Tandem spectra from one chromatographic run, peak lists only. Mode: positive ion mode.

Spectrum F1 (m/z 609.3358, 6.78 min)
n	Product m/z	relative abundance
1	137.015	5
2	243.993	4
3	259.079	4
4	269.014	4
5	280.043	4
6	291.244	5
7	299.069	5
8	301.142	4
9	335.121	13
10	371.172	4
11	376.957	5
12	419.277	6
13	436.273	7
14	483.876	4
15	499.213	4
16	528.251	5
17	541.335	100
18	541.845	5
19	542.339	42
20	542.420	4
21	543.340	16
22	543.528	4
23	543.871	6
24	548.336	4
25	563.310	8
26	606.418	5
27	606.454	4
28	607.333	4

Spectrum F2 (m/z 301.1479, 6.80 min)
n	Product m/z	relative abundance
1	93.069	16
2	101.006	16
3	109.022	17
4	112.990	26
5	114.015	15
6	118.029	16
7	121.096	14
8	123.020	15
9	124.990	13
10	126.023	16
11	131.001	100
12	132.005	18
13	132.025	13
14	133.008	14
15	136.934	16
16	143.005	15
17	147.029	18
18	148.967	14
19	149.013	62
20	152.983	15
21	153.119	14
22	156.035	17
23	159.997	13
24	171.000	13
25	173.010	33
26	191.016	19
27	194.966	13
28	227.021	21

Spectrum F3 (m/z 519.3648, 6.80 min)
n	Product m/z	relative abundance
1	97.100	11
2	111.114	10
3	121.101	32
4	123.115	10
5	126.095	11
6	135.115	18
7	137.134	12
8	154.136	11
9	163.148	18
10	165.164	17
11	169.162	10
12	179.174	10
13	184.078	10
14	187.021	13
15	191.184	10
16	195.172	13
17	226.952	10
18	235.122	10
19	247.241	39
20	265.254	100
21	266.250	24
22	267.256	15
23	275.050	13
24	281.147	10
25	317.168	10
26	339.289	44
27	340.293	17
28	517.356	15

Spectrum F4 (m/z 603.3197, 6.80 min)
n	Product m/z	relative abundance
1	123.082	28
2	126.974	26
3	157.018	25
4	158.998	48
5	173.007	27
6	177.004	26
7	199.028	100
8	219.014	29
9	237.024	25
10	239.238	27
11	263.923	31
12	275.045	56
13	293.058	38
14	311.073	29
15	321.214	47
16	332.240	41
17	333.242	43
18	334.238	26
19	335.123	33
20	339.208	33
21	341.304	27
22	381.224	29
23	382.229	26
24	395.242	31
25	557.302	66
26	559.315	27
27	600.428	33
28	601.272	26

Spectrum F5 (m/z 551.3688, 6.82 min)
n	Product m/z	relative abundance
1	128.953	16
2	135.079	19
3	155.071	18
4	159.969	19
5	184.076	100
6	198.980	15
7	220.941	18
8	241.203	15
9	262.924	19
10	265.139	18
11	266.262	15
12	270.309	26
13	287.144	19
14	292.008	21
15	300.906	15
16	305.248	19
17	337.074	17
18	363.079	17
19	430.864	24
20	449.055	15
21	455.314	16
22	457.231	15
23	468.225	16
24	472.909	18
25	475.210	17
26	505.376	18
27	517.297	18
28	549.389	15

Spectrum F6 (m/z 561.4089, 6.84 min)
n	Product m/z	relative abundance
1	158.971	47
2	233.118	67
3	246.958	48
4	249.011	57
5	268.099	70
6	276.904	67
7	284.231	63
8	286.959	87
9	288.920	80
10	309.879	63
11	317.206	57
12	322.895	48
13	343.166	63
14	358.859	53
15	359.259	70
16	367.228	100
17	371.171	77
18	382.082	52
19	406.999	37
20	421.945	75
21	436.101	63
22	441.165	63
23	471.270	60
24	478.848	55
25	501.223	53
26	545.375	87
27	559.313	67
28	559.365	52

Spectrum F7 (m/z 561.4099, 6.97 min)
n	Product m/z	relative abundance
1	132.052	59
2	135.052	60
3	207.984	66
4	221.936	53
5	247.102	56
6	288.927	80
7	289.923	42
8	293.196	45
9	309.039	68
10	319.148	48
11	337.286	67
12	341.068	70
13	364.853	53
14	396.869	61
15	433.458	87
16	451.275	100
17	452.292	51
18	463.290	55
19	466.896	44
20	467.235	61
21	476.265	52
22	480.483	43
23	485.250	56
24	506.965	52
25	521.274	52
26	540.265	64
27	557.578	44
28	559.342	41

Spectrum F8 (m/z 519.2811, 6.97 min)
n	Product m/z	relative abundance
1	95.083	14
2	144.107	17
3	156.960	11
4	158.964	13
5	180.142	16
6	184.069	13
7	217.048	12
8	224.908	12
9	226.960	11
10	248.948	11
11	267.247	13
12	279.237	11
13	313.277	12
14	314.867	11
15	317.213	13
16	341.186	11
17	348.871	13
18	351.221	14
19	428.974	11
20	451.187	13
21	451.287	38
22	452.279	11
23	457.210	12
24	473.249	15
25	473.329	12
26	481.365	11
27	517.261	11
28	517.369	100

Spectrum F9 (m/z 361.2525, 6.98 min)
n	Product m/z	relative abundance
1	84.960	27
2	91.980	21
3	100.936	25
4	102.950	68
5	104.968	100
6	105.980	34
7	111.084	32
8	122.866	18
9	122.979	79
10	147.027	35
11	149.019	24
12	149.068	29
13	223.100	25
14	226.038	23
15	236.966	18
16	243.055	23
17	341.355	34

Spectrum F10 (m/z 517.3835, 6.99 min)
n	Product m/z	relative abundance
1	158.967	18
2	158.992	22
3	175.951	18
4	217.121	21
5	227.068	19
6	236.149	76
7	236.194	20
8	237.150	47
9	238.153	20
10	245.229	23
11	251.031	16
12	313.221	18
13	317.281	17
14	354.316	20
15	362.890	22
16	366.874	19
17	367.202	20
18	377.131	17
19	378.919	21
20	397.219	18
21	443.317	17
22	453.253	28
23	460.229	18
24	477.313	21
25	496.437	25
26	501.206	21
27	514.410	100
28	515.416	56

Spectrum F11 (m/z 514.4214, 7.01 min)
n	Product m/z	relative abundance
1	131.068	13
2	144.100	13
3	159.027	16
4	184.171	13
5	196.063	11
6	225.103	15
7	236.150	100
8	237.155	43
9	243.055	12
10	259.038	14
11	289.897	13
12	290.165	10
13	291.122	11
14	292.900	12
15	296.930	15
16	302.892	13
17	321.282	10
18	353.299	15
19	367.184	13
20	377.820	10
21	417.113	12
22	419.861	13
23	439.179	12
24	457.220	10
25	482.218	12
26	496.403	25
27	497.393	10
28	499.218	14

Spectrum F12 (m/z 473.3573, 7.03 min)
n	Product m/z	relative abundance
1	169.028	90
2	220.935	65
3	233.030	34
4	236.966	65
5	250.918	90
6	262.225	87
7	283.212	63
8	289.158	87
9	291.223	79
10	292.127	100
11	292.900	47
12	304.064	61
13	304.852	87
14	317.174	97
15	337.359	60
16	340.962	95
17	352.973	89
18	369.131	98
19	371.313	76
20	378.903	82
21	385.193	77
22	411.299	58
23	413.328	79
24	448.048	40
25	455.264	44
26	457.300	61
27	469.131	61
28	471.311	81

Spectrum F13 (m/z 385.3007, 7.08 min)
n	Product m/z	relative abundance
1	97.023	73
2	121.024	65
3	135.078	67
4	139.039	57
5	147.116	84
6	149.131	98
7	150.063	83
8	161.131	79
9	166.090	76
10	173.075	97
11	179.019	57
12	193.039	95
13	197.081	44
14	279.087	67
15	279.120	100
16	311.254	70

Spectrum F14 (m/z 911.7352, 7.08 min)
n	Product m/z	relative abundance
1	107.964	12
2	226.951	12
3	264.164	11
4	297.233	11
5	339.196	12
6	375.250	14
7	430.235	14
8	451.314	10
9	465.309	10
10	466.297	11
11	467.347	100
12	467.420	10
13	468.347	44
14	469.359	14
15	470.367	14
16	485.350	12
17	486.340	13
18	509.369	12
19	528.336	15
20	564.029	10
21	639.388	14
22	704.305	12
23	765.320	11
24	841.995	16
25	842.497	11
26	876.547	10
27	878.469	14
28	894.468	17

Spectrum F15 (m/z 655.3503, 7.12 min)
n	Product m/z	relative abundance
1	158.957	77
2	173.093	100
3	259.130	67
4	261.187	74
5	267.175	59
6	271.165	65
7	298.883	52
8	339.193	51
9	369.115	70
10	380.322	78
11	385.181	61
12	403.874	58
13	413.166	64
14	434.884	55
15	441.508	54
16	455.289	71
17	460.916	80
18	501.295	70
19	503.315	78
20	509.285	61
21	519.259	57
22	538.333	52
23	541.283	72
24	563.279	65
25	565.340	55
26	566.348	71
27	578.864	85
28	653.284	61

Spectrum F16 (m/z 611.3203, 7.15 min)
n	Product m/z	relative abundance
1	127.111	57
2	135.053	37
3	158.962	59
4	180.947	41
5	200.947	63
6	220.938	32
7	229.058	52
8	254.109	44
9	262.919	47
10	267.113	36
11	277.149	56
12	288.911	48
13	293.237	33
14	297.241	34
15	339.116	33
16	342.898	38
17	371.121	41
18	387.340	37
19	392.891	33
20	425.243	37
21	473.286	32
22	479.345	41
23	484.900	35
24	491.301	43
25	502.307	55
26	515.285	47
27	548.927	43
28	609.399	100

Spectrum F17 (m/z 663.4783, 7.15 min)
n	Product m/z	relative abundance
1	107.966	95
2	135.005	84
3	158.958	79
4	185.082	76
5	220.932	63
6	226.954	76
7	255.080	63
8	262.927	81
9	268.103	59
10	288.921	59
11	304.925	62
12	343.115	86
13	373.210	92
14	374.908	100
15	392.883	62
16	401.234	70
17	404.762	79
18	424.304	71
19	440.877	86
20	449.312	70
21	453.329	71
22	466.900	71
23	522.857	63
24	566.889	62
25	577.266	73
26	592.887	76
27	629.229	68
28	661.319	75

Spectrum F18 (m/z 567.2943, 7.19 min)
n	Product m/z	relative abundance
1	111.118	100
2	158.954	75
3	220.926	95
4	226.954	90
5	235.130	58
6	237.152	95
7	245.078	83
8	252.186	78
9	276.129	73
10	277.179	76
11	281.126	92
12	283.074	64
13	309.196	81
14	354.136	56
15	362.874	58
16	402.155	63
17	409.146	58
18	432.848	73
19	441.298	73
20	470.872	76
21	487.365	58
22	499.255	58
23	501.316	66
24	526.339	75
25	529.301	73
26	529.347	64
27	563.348	68
28	564.369	93

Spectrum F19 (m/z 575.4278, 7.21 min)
n	Product m/z	relative abundance
1	91.985	76
2	97.095	68
3	111.116	84
4	135.051	54
5	137.131	100
6	158.961	63
7	223.251	63
8	250.936	55
9	277.166	79
10	304.917	52
11	308.926	68
12	311.254	79
13	322.269	65
14	330.246	89
15	349.168	62
16	351.832	68
17	362.381	70
18	379.390	55
19	407.203	49
20	413.205	62
21	439.143	77
22	461.111	84
23	465.331	59
24	467.354	63
25	475.335	54
26	549.294	68
27	573.330	84
28	573.402	69

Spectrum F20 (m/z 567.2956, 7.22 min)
n	Product m/z	relative abundance
1	133.073	49
2	140.956	41
3	158.969	55
4	166.090	36
5	226.947	61
6	227.958	38
7	230.898	42
8	236.925	53
9	249.925	38
10	288.920	36
11	305.897	42
12	321.251	51
13	325.277	47
14	330.904	46
15	333.156	38
16	336.916	56
17	338.243	39
18	343.188	37
19	349.186	36
20	394.880	41
21	434.870	37
22	457.264	40
23	511.299	45
24	529.356	66
25	530.331	54
26	545.305	43
27	547.322	100
28	548.319	37

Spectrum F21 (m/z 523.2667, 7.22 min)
n	Product m/z	relative abundance
1	111.046	42
2	207.069	54
3	220.098	56
4	226.953	39
5	235.096	66
6	236.919	41
7	239.126	49
8	289.143	38
9	295.113	31
10	309.063	42
11	312.885	45
12	340.281	29
13	372.198	37
14	387.151	45
15	401.253	31
16	403.269	39
17	432.256	28
18	437.314	42
19	438.330	51
20	465.210	35
21	475.300	44
22	476.850	33
23	477.296	100
24	481.353	79
25	481.407	34
26	488.261	42
27	505.321	34
28	521.330	47

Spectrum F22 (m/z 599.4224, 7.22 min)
n	Product m/z	relative abundance
1	91.050	73
2	123.126	59
3	133.064	65
4	135.076	74
5	137.098	72
6	149.090	78
7	157.081	89
8	166.095	62
9	167.099	85
10	182.083	100
11	185.130	77
12	196.118	58
13	217.006	59
14	221.142	67
15	235.149	63
16	237.109	78
17	238.960	71
18	262.931	64
19	268.953	69
20	288.917	71
21	291.150	67
22	321.244	63
23	350.888	83
24	351.183	83
25	401.213	81
26	439.147	77
27	523.242	69
28	553.186	73

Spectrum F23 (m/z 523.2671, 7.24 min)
n	Product m/z	relative abundance
1	104.105	93
2	173.074	91
3	179.013	70
4	184.062	60
5	200.949	70
6	243.936	61
7	258.048	63
8	277.215	72
9	297.247	64
10	317.173	55
11	325.802	94
12	346.899	67
13	358.912	67
14	379.309	84
15	389.065	85
16	421.324	84
17	426.824	64
18	435.290	82
19	438.327	72
20	441.206	96
21	441.315	60
22	467.376	100
23	481.346	66
24	482.354	61
25	497.163	72
26	508.314	58
27	519.253	72
28	521.305	66

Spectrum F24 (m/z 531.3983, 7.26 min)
n	Product m/z	relative abundance
1	107.966	92
2	122.101	92
3	127.034	65
4	169.084	62
5	194.932	100
6	235.127	57
7	240.177	71
8	262.940	81
9	271.105	54
10	289.147	68
11	332.013	81
12	333.077	65
13	333.265	51
14	361.215	62
15	394.880	73
16	403.281	56
17	405.258	57
18	424.869	59
19	449.227	67
20	459.258	43
21	467.307	49
22	479.196	63
23	485.205	100
24	489.277	48
25	493.345	78
26	495.349	56
27	525.371	51
28	529.352	67

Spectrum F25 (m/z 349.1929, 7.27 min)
n	Product m/z	relative abundance
1	104.999	79
2	122.971	66
3	129.990	100
4	151.069	49
5	191.042	56
6	218.039	63
7	233.868	25
8	245.038	69
9	347.217	78

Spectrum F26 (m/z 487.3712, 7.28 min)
n	Product m/z	relative abundance
1	175.954	46
2	185.017	44
3	200.953	41
4	206.117	47
5	207.119	42
6	257.084	54
7	259.059	44
8	286.060	36
9	287.148	39
10	314.179	57
11	369.062	28
12	369.230	40
13	401.223	39
14	405.175	46
15	417.213	36
16	447.284	100
17	447.412	37
18	448.288	38
19	448.305	27
20	448.318	40
21	449.313	40
22	455.939	36
23	465.297	35
24	467.339	48
25	468.139	33
26	471.184	32
27	478.322	25
28	483.205	31

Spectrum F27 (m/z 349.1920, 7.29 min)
n	Product m/z	relative abundance
1	113.928	88
2	149.017	59
3	168.048	77
4	189.059	42
5	191.076	100
6	210.073	41
7	212.948	88
8	291.158	25
9	309.200	55
10	333.230	64
11	341.175	73

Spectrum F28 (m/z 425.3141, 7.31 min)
n	Product m/z	relative abundance
1	95.081	17
2	107.085	20
3	117.072	19
4	121.067	47
5	124.078	20
6	135.114	26
7	137.129	22
8	139.112	30
9	147.078	31
10	153.016	17
11	161.098	24
12	163.145	100
13	180.051	17
14	185.134	17
15	186.137	23
16	189.163	17
17	202.125	18
18	206.918	19
19	207.036	20
20	213.169	17
21	221.942	17
22	296.124	17
23	297.222	31
24	307.150	17
25	313.185	18
26	338.350	17
27	341.234	17
28	391.039	18

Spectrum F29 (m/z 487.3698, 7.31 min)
n	Product m/z	relative abundance
1	135.051	33
2	172.960	28
3	220.945	42
4	237.064	25
5	259.111	27
6	270.157	35
7	297.190	63
8	314.885	36
9	331.224	28
10	356.970	28
11	366.139	57
12	367.187	59
13	368.199	34
14	377.908	47
15	385.201	41
16	389.239	48
17	404.294	30
18	405.011	36
19	409.227	31
20	411.146	23
21	446.306	36
22	446.945	23
23	447.269	67
24	447.295	100
25	448.301	23
26	449.307	45
27	465.298	38
28	485.299	52

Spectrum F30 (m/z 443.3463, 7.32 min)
n	Product m/z	relative abundance
1	101.948	63
2	119.083	61
3	121.063	56
4	121.101	54
5	122.104	47
6	131.002	54
7	135.076	57
8	176.149	47
9	177.173	100
10	181.113	52
11	196.146	65
12	201.164	52
13	203.145	69
14	213.073	48
15	227.198	53
16	233.082	46
17	245.042	61
18	261.130	53
19	264.171	55
20	278.908	44
21	288.911	61
22	325.303	69
23	327.216	56
24	331.101	48
25	333.136	67
26	354.886	53
27	372.200	61
28	399.300	54

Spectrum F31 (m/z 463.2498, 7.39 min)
n	Product m/z	relative abundance
1	123.933	11
2	159.079	7
3	165.086	8
4	231.067	8
5	235.139	8
6	237.081	7
7	270.944	7
8	271.157	6
9	273.048	10
10	291.200	7
11	331.244	10
12	343.191	100
13	344.195	40
14	345.193	6
15	346.213	6
16	355.304	8
17	361.158	6
18	361.199	28
19	362.191	8
20	362.218	12
21	363.218	18
22	365.195	7
23	377.365	7
24	387.221	7
25	393.212	6
26	433.008	6
27	443.357	6
28	447.326	6

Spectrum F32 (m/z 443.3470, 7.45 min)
n	Product m/z	relative abundance
1	111.078	58
2	145.098	73
3	163.152	53
4	168.939	82
5	173.130	100
6	175.039	73
7	177.168	77
8	197.132	79
9	215.178	79
10	226.943	58
11	237.098	55
12	246.949	70
13	263.076	68
14	272.912	65
15	291.210	79
16	295.098	74
17	301.153	59
18	307.122	53
19	310.126	62
20	318.868	67
21	329.178	68
22	333.176	68
23	342.132	58
24	376.313	82
25	383.224	61
26	427.361	73
27	440.089	58
28	441.255	65

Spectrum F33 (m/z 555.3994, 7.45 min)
n	Product m/z	relative abundance
1	97.071	100
2	158.962	56
3	163.081	71
4	182.993	50
5	207.133	68
6	226.946	50
7	257.190	76
8	294.941	50
9	304.901	98
10	306.885	76
11	349.181	55
12	350.898	27
13	369.223	68
14	408.013	51
15	408.826	71
16	425.273	33
17	437.317	55
18	461.122	94
19	477.244	51
20	485.247	62
21	495.386	85
22	507.151	67
23	533.333	61
24	538.718	64
25	540.327	86
26	553.377	86

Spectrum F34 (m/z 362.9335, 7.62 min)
n	Product m/z	relative abundance
1	107.962	9
2	122.979	15
3	122.996	8
4	158.965	17
5	213.185	10
6	218.127	8
7	224.919	14
8	226.949	37
9	230.922	15
10	251.041	18
11	258.870	12
12	287.093	11
13	293.038	5
14	321.091	14
15	338.251	18
16	341.810	16
17	344.232	21
18	359.440	7
19	360.248	12
20	361.246	100

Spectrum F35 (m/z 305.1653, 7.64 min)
n	Product m/z	relative abundance
1	107.085	91
2	133.099	100
3	161.094	84
4	193.042	28
5	229.118	84
6	238.085	93
7	277.166	72

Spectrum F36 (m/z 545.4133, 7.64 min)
n	Product m/z	relative abundance
1	158.962	88
2	174.950	43
3	207.208	91
4	226.945	51
5	236.926	54
6	262.918	100
7	268.217	95
8	279.121	60
9	301.200	46
10	302.913	63
11	321.196	62
12	329.983	58
13	361.160	58
14	401.255	58
15	410.307	51
16	459.371	65
17	465.328	65
18	479.320	45
19	483.275	75
20	485.273	35
21	499.234	78
22	502.861	51
23	521.302	25
24	527.473	75
25	543.328	60

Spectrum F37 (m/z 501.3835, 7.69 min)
n	Product m/z	relative abundance
1	158.966	100
2	195.061	46
3	210.921	41
4	271.133	29
5	298.894	31
6	304.915	55
7	344.208	40
8	352.917	32
9	385.221	40
10	386.241	26
11	399.296	41
12	406.290	39
13	428.295	37
14	435.279	38
15	445.289	33
16	446.226	28
17	463.325	25
18	499.298	51
19	499.358	28

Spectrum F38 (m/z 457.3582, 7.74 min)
n	Product m/z	relative abundance
1	95.086	51
2	98.984	50
3	107.971	40
4	158.967	49
5	165.146	49
6	177.009	45
7	220.939	32
8	226.912	36
9	261.137	40
10	295.194	79
11	313.108	41
12	313.210	100
13	331.218	43
14	337.286	48
15	339.329	41
16	345.209	30
17	347.216	50
18	388.246	40
19	452.432	17
20	454.156	16

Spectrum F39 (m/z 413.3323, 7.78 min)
n	Product m/z	relative abundance
1	135.005	82
2	135.076	41
3	143.112	71
4	150.130	86
5	173.093	88
6	183.146	70
7	185.139	53
8	210.977	71
9	224.932	58
10	240.172	80
11	246.917	68
12	269.055	85
13	288.938	39
14	290.999	65
15	295.189	65
16	299.135	61
17	313.206	50
18	329.123	50
19	331.228	52
20	332.224	44
21	339.196	100
22	351.829	39
23	384.229	64
24	393.313	26
25	394.344	74
26	411.271	71

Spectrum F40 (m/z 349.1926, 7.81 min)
n	Product m/z	relative abundance
1	142.062	100
2	173.122	90
3	194.958	72
4	220.123	88
5	333.125	52

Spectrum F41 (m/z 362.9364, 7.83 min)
n	Product m/z	relative abundance
1	90.977	18
2	104.971	14
3	122.976	15
4	158.963	48
5	163.109	5
6	206.922	13
7	226.949	28
8	243.086	9
9	246.915	5
10	251.066	10
11	251.092	12
12	253.130	11
13	255.214	15
14	281.180	13
15	341.238	13
16	347.183	8
17	361.247	100

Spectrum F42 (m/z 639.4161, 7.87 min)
n	Product m/z	relative abundance
1	111.083	15
2	158.962	9
3	173.099	11
4	183.109	16
5	189.166	12
6	200.950	16
7	234.951	9
8	288.915	13
9	296.878	11
10	302.086	12
11	342.206	10
12	349.216	12
13	350.212	10
14	385.159	11
15	417.173	10
16	431.869	11
17	446.277	13
18	452.259	11
19	475.290	10
20	501.341	12
21	533.310	10
22	548.351	13
23	559.461	11
24	581.350	20
25	581.384	13
26	621.370	10
27	622.380	12
28	639.407	100

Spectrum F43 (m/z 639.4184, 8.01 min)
n	Product m/z	relative abundance
1	108.055	66
2	137.099	72
3	147.073	58
4	159.117	70
5	161.094	58
6	166.910	55
7	195.130	56
8	216.918	58
9	225.132	69
10	226.952	89
11	237.128	52
12	290.198	52
13	303.162	58
14	321.181	54
15	325.238	68
16	337.220	54
17	345.193	58
18	407.260	54
19	452.850	67
20	476.348	60
21	486.285	60
22	490.318	56
23	533.323	100
24	534.339	89
25	538.204	55
26	581.357	74
27	607.399	73
28	621.407	96

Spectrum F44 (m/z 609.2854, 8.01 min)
n	Product m/z	relative abundance
1	93.073	31
2	158.964	33
3	163.118	22
4	195.116	25
5	200.848	32
6	200.954	100
7	200.995	23
8	201.958	25
9	242.075	24
10	302.140	25
11	335.191	24
12	336.930	25
13	378.902	27
14	406.875	24
15	453.312	22
16	471.124	32
17	504.247	23
18	531.235	35
19	532.223	24
20	532.264	25
21	549.239	22
22	553.286	25
23	559.227	40
24	559.239	33
25	569.250	24
26	577.844	25
27	591.262	63
28	592.263	40

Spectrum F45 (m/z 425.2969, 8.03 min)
n	Product m/z	relative abundance
1	121.061	86
2	121.090	71
3	137.136	100
4	153.114	71
5	163.144	50
6	173.015	60
7	210.137	64
8	220.937	67
9	223.210	36
10	237.075	84
11	254.915	60
12	270.133	46
13	281.173	50
14	283.135	66
15	289.141	50
16	299.114	81
17	301.100	86
18	301.145	73
19	313.192	70
20	314.217	91
21	328.094	64
22	331.231	77
23	343.218	81
24	361.140	31
25	406.140	69
26	423.214	69

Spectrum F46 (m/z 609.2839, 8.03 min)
n	Product m/z	relative abundance
1	91.051	34
2	107.964	43
3	200.954	100
4	226.950	28
5	266.915	39
6	272.911	28
7	272.954	37
8	274.940	45
9	291.120	38
10	368.011	46
11	382.222	32
12	404.326	39
13	450.300	28
14	458.049	32
15	476.230	29
16	478.200	33
17	485.210	29
18	504.548	42
19	521.024	30
20	532.237	45
21	541.232	62
22	543.299	38
23	549.241	33
24	559.223	26
25	559.256	48
26	577.272	38
27	591.258	93
28	591.452	28

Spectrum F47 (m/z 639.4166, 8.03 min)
n	Product m/z	relative abundance
1	127.111	59
2	170.111	44
3	196.062	60
4	198.141	48
5	200.947	100
6	223.144	57
7	226.951	52
8	253.154	47
9	253.183	51
10	264.932	44
11	289.178	54
12	299.203	45
13	342.916	52
14	355.238	45
15	378.914	43
16	478.300	44
17	504.190	54
18	505.872	45
19	506.862	57
20	533.327	43
21	547.331	83
22	562.225	47
23	581.359	52
24	582.431	80
25	582.580	46
26	583.363	57
27	597.401	53
28	630.962	59

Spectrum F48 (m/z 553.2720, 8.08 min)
n	Product m/z	relative abundance
1	127.077	59
2	129.986	55
3	137.920	78
4	158.966	66
5	184.108	62
6	197.075	50
7	200.956	88
8	226.958	79
9	262.920	75
10	349.221	78
11	351.086	66
12	359.297	57
13	360.879	51
14	368.175	63
15	369.245	63
16	371.198	87
17	382.230	58
18	389.140	53
19	404.233	71
20	419.176	66
21	420.164	68
22	443.161	49
23	443.849	67
24	483.358	49
25	485.361	100
26	486.359	54
27	490.353	51
28	551.363	51

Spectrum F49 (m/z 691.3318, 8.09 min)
n	Product m/z	relative abundance
1	158.961	42
2	200.958	54
3	212.031	60
4	212.878	46
5	216.924	32
6	217.940	36
7	226.947	100
8	265.097	50
9	265.888	60
10	269.173	47
11	270.975	46
12	285.926	39
13	299.196	54
14	336.944	65
15	337.878	39
16	353.904	48
17	383.203	40
18	437.141	43
19	440.881	43
20	449.320	40
21	527.349	38
22	579.366	48
23	592.837	34
24	643.885	36
25	647.228	47
26	673.364	33
27	681.424	36
28	689.424	75

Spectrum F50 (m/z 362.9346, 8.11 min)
n	Product m/z	relative abundance
1	90.977	20
2	124.016	20
3	129.990	19
4	158.966	42
5	169.048	15
6	225.960	15
7	226.948	25
8	247.916	14
9	249.149	15
10	250.083	9
11	299.197	11
12	311.694	12
13	347.183	15
14	361.126	9
15	361.164	8
16	361.245	100

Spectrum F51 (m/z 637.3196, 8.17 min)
n	Product m/z	relative abundance
1	108.056	5
2	189.160	5
3	190.159	4
4	226.951	10
5	228.953	5
6	239.044	4
7	295.112	4
8	337.027	9
9	364.212	4
10	387.099	5
11	393.087	27
12	394.078	6
13	406.247	5
14	449.180	5
15	458.899	5
16	464.905	4
17	467.143	5
18	469.125	5
19	524.157	4
20	525.181	17
21	526.184	20
22	561.231	5
23	569.253	4
24	571.421	4
25	581.244	100
26	581.357	5
27	582.252	27
28	583.257	11

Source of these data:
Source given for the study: Scleractinia
Mass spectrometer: maXis
Preparation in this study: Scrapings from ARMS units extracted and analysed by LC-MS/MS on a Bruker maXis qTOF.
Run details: material: ARMS unit scrapings; setting: coral reef with pH gradient, Papua New Guinea; method: maXis qTOF LC-MS
Dataset: Papua New Guinea pH gradient ARMS
